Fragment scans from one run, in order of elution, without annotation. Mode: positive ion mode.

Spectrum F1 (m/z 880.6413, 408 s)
strong (>30%): 115.070 117.086 137.103 159.135 166.125 175.131 233.172 262.196 291.214 349.257
medium (5-30%): 99.075 101.090 204.151 320.234

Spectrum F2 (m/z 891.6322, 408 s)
strong (>30%): 117.086 157.117 175.129 215.145 233.175 244.168 302.207 355.071 389.258 505.340 679.453 887.601 888.100 889.659

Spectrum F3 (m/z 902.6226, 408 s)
strong (>30%): 902.625
medium (5-30%): 175.128 621.444 737.508 899.627 900.141 900.649
weak (<5%): 99.078 157.119 191.123 273.183 619.408 679.454 898.685

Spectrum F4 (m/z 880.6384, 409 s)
strong (>30%): 99.074 101.090 115.072 117.086 166.124 175.129 204.151 233.173 262.195 291.216
medium (5-30%): 108.080 137.101 157.117 349.256

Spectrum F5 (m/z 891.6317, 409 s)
strong (>30%): 117.085 175.130 186.121 215.141 233.176 244.164 273.185 302.206 355.070 371.099 621.421 679.464 887.605 888.100

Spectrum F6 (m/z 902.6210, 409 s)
strong (>30%): 902.623
medium (5-30%): 186.120 899.138 900.147 900.629
weak (<5%): 87.039 117.086 215.141 233.178 244.166 505.337 853.583 899.615 900.288

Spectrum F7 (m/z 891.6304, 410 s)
strong (>30%): 99.075 101.090 117.086 175.129 186.120 215.145 233.173 244.164 273.186 302.206 737.505 887.594 888.099 888.597

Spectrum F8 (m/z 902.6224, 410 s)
strong (>30%): 902.623
medium (5-30%): 900.140 900.646
weak (<5%): 157.129 233.176 273.188 447.293 621.415 679.459 737.490 899.131 899.581 899.630 899.961

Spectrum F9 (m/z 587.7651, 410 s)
strong (>30%): 108.081 115.071 117.086 137.103 175.129 233.174
medium (5-30%): 87.039 101.092 157.120 195.146 234.173 350.263 558.012 586.036

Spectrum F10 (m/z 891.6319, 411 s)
strong (>30%): 99.075 117.085 157.119 175.129 186.122 215.142 233.174 244.164 273.186 302.207 302.709 331.227 621.420 888.102

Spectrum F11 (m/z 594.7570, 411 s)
strong (>30%): 81.025 87.038 108.080 115.072 117.085 137.101 166.123 175.129 186.119 195.146 244.167 389.252
medium (5-30%): 195.800 273.186

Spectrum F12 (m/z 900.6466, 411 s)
strong (>30%): 117.086 175.132 215.140 389.258 563.373 621.414 679.452 737.503 900.650
medium (5-30%): 99.074 115.066 157.119 159.131 795.543

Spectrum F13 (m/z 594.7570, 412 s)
strong (>30%): 81.024 99.072 108.081 115.070 117.086 137.103 157.118 166.126 175.130 186.123 215.147 233.171 389.256 447.290

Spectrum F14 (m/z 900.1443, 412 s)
strong (>30%): 900.141
medium (5-30%): 101.089 117.088 157.116 186.122 215.142 233.172 244.162 389.245 505.345 621.425 679.456 737.503 795.552

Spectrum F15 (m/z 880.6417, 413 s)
strong (>30%): 117.086 137.103 166.125 175.131 204.152 233.173 262.194 291.216 349.260
medium (5-30%): 99.075 101.090 115.071 157.119 320.238

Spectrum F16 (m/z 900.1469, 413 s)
strong (>30%): 900.140
medium (5-30%): 99.076 117.085 157.117 186.121 244.166 273.184 563.371 621.421 679.465 737.497 795.539 853.580 897.670

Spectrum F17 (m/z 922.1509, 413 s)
strong (>30%): 117.085 157.119 175.129 186.122 215.138 244.163 273.183 302.207 331.235 389.266 447.298 679.461 737.503 795.545

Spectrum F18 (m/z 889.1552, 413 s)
strong (>30%): 117.086 175.130 186.122 215.144 244.164 273.186 302.207 389.260 447.295 505.336 563.380 621.418 679.461 737.505

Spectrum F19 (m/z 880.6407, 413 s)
strong (>30%): 108.080 115.070 117.086 157.118 166.124 175.129 204.151 233.172 262.194 291.216
medium (5-30%): 99.075 101.091 137.102 349.259

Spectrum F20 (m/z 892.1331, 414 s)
strong (>30%): 117.086 175.129 186.122 215.142 233.173 244.164 273.186 302.208 331.225 447.292 563.378 621.419 679.462 737.503

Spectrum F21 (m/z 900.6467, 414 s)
strong (>30%): 447.287 679.464 737.499 900.646
medium (5-30%): 117.086 175.132 215.141 233.173 273.189 389.252 505.338 563.379 621.415 795.533

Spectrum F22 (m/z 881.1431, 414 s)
strong (>30%): 117.086 137.103 166.124 175.130 204.151 233.173 262.195 291.216
medium (5-30%): 99.074 108.080 115.070 157.119 320.236 349.258

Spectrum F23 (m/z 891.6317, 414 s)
strong (>30%): 117.086 175.129 186.121 215.143 233.173 244.164 273.187 389.250 447.295 505.336 621.419 679.460 737.504 795.544

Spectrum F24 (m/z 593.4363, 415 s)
strong (>30%): 87.037 99.074 108.081 117.086 137.103 166.124 175.129 195.147 195.803 215.144 233.172 447.291
medium (5-30%): 115.072 389.249

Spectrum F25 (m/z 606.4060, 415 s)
strong (>30%): 108.079 117.087 155.075 175.129 193.771 194.106 213.119 232.109 261.137 290.151 299.165 365.143 386.224 387.220

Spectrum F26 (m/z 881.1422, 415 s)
strong (>30%): 117.086 137.103 166.125 175.130 204.152 233.173 262.195 291.215
medium (5-30%): 99.075 101.090 108.080 115.070 157.118 349.258

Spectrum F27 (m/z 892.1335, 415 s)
strong (>30%): 117.086 175.130 186.121 215.143 244.164 273.184 302.205 331.226 447.295 505.334 563.380 621.422 737.499 795.542

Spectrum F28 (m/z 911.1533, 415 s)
strong (>30%): 99.076 108.082 115.069 117.085 157.117 166.124 175.129 233.173 262.195 291.215 349.258 908.595 909.098 909.601

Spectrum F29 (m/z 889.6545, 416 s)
strong (>30%): 117.085 175.129 186.121 215.143 244.164 273.186 302.206 389.251 447.293 505.336 563.374 621.418 679.460 795.546

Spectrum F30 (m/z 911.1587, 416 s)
strong (>30%): 99.075 117.086 175.130 204.152 233.174 291.215 909.600
medium (5-30%): 115.070 137.106 157.121 159.134 262.193 908.602 909.109

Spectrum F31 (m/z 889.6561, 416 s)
strong (>30%): 117.086 175.130 186.121 215.143 233.173 244.163 273.185 302.208 447.292 505.336 563.374 621.418 737.503 795.542

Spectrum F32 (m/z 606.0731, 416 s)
strong (>30%): 115.070 117.085 175.066 175.130 186.124 193.770 213.117 227.202 232.112 262.130 273.186 357.204 365.133 409.271

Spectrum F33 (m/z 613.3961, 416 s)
strong (>30%): 609.749 610.083 610.411 613.397
medium (5-30%): 99.073 115.071 117.085 157.104 175.129 261.128 505.327 563.379 610.756 611.488

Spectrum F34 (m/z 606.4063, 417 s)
strong (>30%): 99.073 108.079 115.070 117.087 137.102 175.089 175.128 193.771 194.102 213.785 227.197 232.113 261.133 357.704

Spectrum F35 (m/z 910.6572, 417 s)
strong (>30%): 101.090 115.071 117.086 137.105 157.119 166.124 175.129 204.156 233.175 262.192 291.216 908.623 909.092
medium (5-30%): 349.258

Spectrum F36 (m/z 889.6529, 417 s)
strong (>30%): 117.086 175.130 186.121 244.162 273.186 302.207 389.254 447.293 505.334 563.379 621.416 679.459 737.503 795.541

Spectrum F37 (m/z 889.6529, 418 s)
strong (>30%): 117.085 175.129 186.121 215.143 233.171 244.163 273.186 447.292 505.335 563.381 621.417 679.460 737.502 795.543

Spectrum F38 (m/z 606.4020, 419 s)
strong (>30%): 99.074 108.080 117.086 137.104 174.069 175.128 203.093 213.117 227.198 233.110 233.169 261.132 365.132 386.221

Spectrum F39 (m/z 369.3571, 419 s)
strong (>30%): 324.323 369.352
medium (5-30%): 107.080 147.101 151.144 165.161 184.054 217.191 247.173 325.321 326.328 367.130 367.173 367.221

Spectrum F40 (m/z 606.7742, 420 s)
strong (>30%): 99.075 108.083 117.086 137.102 175.132 176.064 194.103 203.090 213.120 227.203 233.176 261.131 365.142 415.243

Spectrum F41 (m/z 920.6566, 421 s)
strong (>30%): 101.092 115.071 117.086 157.120 175.132 215.144 233.169 273.181 301.199 302.207 331.227 679.452 916.627 917.103

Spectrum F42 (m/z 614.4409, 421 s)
strong (>30%): 99.074 108.081 115.070 117.086 137.104 157.102 166.126 175.131 186.122 233.169 447.283
medium (5-30%): 273.191 291.216 505.336

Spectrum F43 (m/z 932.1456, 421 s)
strong (>30%): 930.635 932.148
medium (5-30%): 206.139 854.588 929.158 929.660 930.162
weak (<5%): 115.068 117.086 175.129 186.127 680.486 853.579 928.664

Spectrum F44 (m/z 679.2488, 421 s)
strong (>30%): 337.104 365.136
medium (5-30%): 338.111 366.139
weak (<5%): 367.142

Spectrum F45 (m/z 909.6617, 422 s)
strong (>30%): 99.075 115.070 117.086 137.103 157.119 159.134 175.130 233.172 262.197 291.215
medium (5-30%): 101.091 108.082 166.124 320.237

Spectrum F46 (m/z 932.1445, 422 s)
strong (>30%): 932.146
medium (5-30%): 447.289 929.157 929.668 930.174 930.630
weak (<5%): 117.084 157.100 243.160 331.231 679.455 795.544 911.620 928.655

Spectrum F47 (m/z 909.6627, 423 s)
strong (>30%): 99.074 101.090 108.080 115.070 117.085 157.118 159.135 175.130 204.151 233.173 262.194 291.215
medium (5-30%): 137.101 349.257

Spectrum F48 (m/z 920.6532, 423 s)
strong (>30%): 117.086 157.117 175.129 186.122 215.141 233.171 302.205 331.234 389.253 563.379 621.418 679.459 737.507 917.117

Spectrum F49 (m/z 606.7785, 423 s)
strong (>30%): 108.081 117.086 137.104 157.118 175.130 233.170
medium (5-30%): 87.038 101.090 115.070 166.125 176.135 227.199 291.214 425.314

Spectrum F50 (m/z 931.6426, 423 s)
strong (>30%): 931.646
medium (5-30%): 929.163 929.672
weak (<5%): 117.084 186.119 244.165 389.246 563.380 621.416 679.461 737.503 911.625 928.154 928.655

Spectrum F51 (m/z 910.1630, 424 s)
strong (>30%): 115.071 117.086 137.103 157.117 166.123 175.129 204.151 233.173 262.195 291.216
medium (5-30%): 99.074 101.090 108.080 349.260

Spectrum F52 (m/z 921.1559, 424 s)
strong (>30%): 117.087 157.100 175.130 186.120 215.142 233.173 244.164 273.186 447.301 505.336 679.461 737.502 795.544 917.618

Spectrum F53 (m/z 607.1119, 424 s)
strong (>30%): 108.080 115.070 117.086 137.103 175.130 233.172
medium (5-30%): 87.037 99.074 118.089 157.118 166.123 176.137 224.163 234.177

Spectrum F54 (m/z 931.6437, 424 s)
strong (>30%): 931.645
medium (5-30%): 929.160 929.676
weak (<5%): 157.116 175.129 215.142 273.184 447.292 505.336 621.419 679.461 737.503 738.503 928.642

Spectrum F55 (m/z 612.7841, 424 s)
strong (>30%): 87.038 108.080 117.086 137.103 166.124 175.131 195.803 215.143 233.172 291.217
medium (5-30%): 115.073 157.117 447.289 483.354

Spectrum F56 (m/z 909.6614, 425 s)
strong (>30%): 101.091 115.071 117.086 137.104 157.118 175.130 204.152 233.173 262.194 291.217 349.259
medium (5-30%): 108.081 166.125 195.146

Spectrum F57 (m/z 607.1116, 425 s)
strong (>30%): 108.081 117.086 137.103 175.130 233.173
medium (5-30%): 87.038 99.074 101.089 115.070 157.120 166.124 195.146 234.176 291.213

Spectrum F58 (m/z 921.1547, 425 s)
strong (>30%): 99.075 117.086 175.130 186.121 215.143 233.173 244.167 273.188 302.207 447.298 563.376 621.417 679.463 737.504

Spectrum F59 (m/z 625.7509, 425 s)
strong (>30%): 622.029 623.032
medium (5-30%): 540.005 624.034
weak (<5%): 393.969 477.987

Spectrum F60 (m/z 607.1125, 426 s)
strong (>30%): 108.081 117.086 137.103 166.124 175.130 233.173
medium (5-30%): 87.038 99.075 101.091 115.072 157.119 195.145 204.151 291.214

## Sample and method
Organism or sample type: Homo sapiens
MS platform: maXis
Study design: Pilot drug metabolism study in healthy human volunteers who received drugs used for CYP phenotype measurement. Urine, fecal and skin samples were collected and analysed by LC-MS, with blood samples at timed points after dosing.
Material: skin
Clinical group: healthy
Study: DrugMetabolism
